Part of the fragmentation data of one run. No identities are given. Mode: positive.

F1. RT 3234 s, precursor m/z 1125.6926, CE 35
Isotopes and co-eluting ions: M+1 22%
over 30%: 1067.5789, 1066.6703
10 to 30%: 1107.6260, 1106.6165, 1066.0601
up to 10%: 1039.7095, 996.5986, 995.6277

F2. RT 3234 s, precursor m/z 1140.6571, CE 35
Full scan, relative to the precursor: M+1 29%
over 30%: 1122.6035, 1082.5750, 1081.5508
10 to 30%: 1121.6124
up to 10%: 1011.5144

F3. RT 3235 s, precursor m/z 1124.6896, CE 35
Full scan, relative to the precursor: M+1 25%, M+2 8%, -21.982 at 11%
over 30%: 1066.5918
10 to 30%: 1106.6333, 1065.5586
up to 10%: 1105.8116, 1096.4501, 995.5723

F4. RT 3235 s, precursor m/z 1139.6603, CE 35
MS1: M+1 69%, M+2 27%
over 30%: 1121.5756, 1081.4777

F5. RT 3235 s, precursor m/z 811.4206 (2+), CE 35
over 30%: 736.9861, 680.2542
10 to 30%: 1165.5774, 788.5275, 736.3116, 722.9508, 680.9998, 666.2211
up to 10%: 1222.4805, 1166.5145, 1164.6664, 1066.4910, 793.6357

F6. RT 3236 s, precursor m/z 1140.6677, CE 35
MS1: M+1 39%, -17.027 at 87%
over 30%: 1122.6388, 1082.6088, 1081.7388
10 to 30%: 1121.7330

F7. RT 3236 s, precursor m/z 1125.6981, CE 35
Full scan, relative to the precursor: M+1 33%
over 30%: 1067.5632, 1066.5857
10 to 30%: 1107.6835, 1106.8794
up to 10%: 996.5237

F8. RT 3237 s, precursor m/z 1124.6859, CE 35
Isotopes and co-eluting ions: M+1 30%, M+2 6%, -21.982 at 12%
over 30%: 1066.6027, 1065.6079
10 to 30%: 1106.6238
up to 10%: 1105.6589, 1096.6411, 1038.6226, 995.5381

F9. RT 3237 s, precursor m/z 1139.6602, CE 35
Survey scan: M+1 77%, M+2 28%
over 30%: 1121.5986, 1081.6123
up to 10%: 1010.4904

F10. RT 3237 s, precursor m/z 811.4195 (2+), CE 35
over 30%: 737.0093, 680.2603
10 to 30%: 1165.5771, 1164.8247, 793.6752, 788.3886, 736.4028, 722.7447, 681.0394
up to 10%: 1222.5679, 1166.5956, 1066.5148, 789.0920, 737.9426, 727.9575, 667.0958, 666.2255

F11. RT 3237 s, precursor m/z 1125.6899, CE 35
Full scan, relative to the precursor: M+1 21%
over 30%: 1067.5983, 1066.5850
10 to 30%: 1107.6364, 1106.5974
up to 10%: 996.6022, 995.6311

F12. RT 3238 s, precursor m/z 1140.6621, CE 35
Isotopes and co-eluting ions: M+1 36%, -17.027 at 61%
over 30%: 1122.6005, 1082.5876, 1081.6418
10 to 30%: 1121.5583

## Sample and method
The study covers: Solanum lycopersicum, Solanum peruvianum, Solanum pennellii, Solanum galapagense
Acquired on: LTQ-FT (Thermo Fisher Scientific)
Run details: tissue: fruit; cultivar: LA3858; organism: Solanum peruvianum
Data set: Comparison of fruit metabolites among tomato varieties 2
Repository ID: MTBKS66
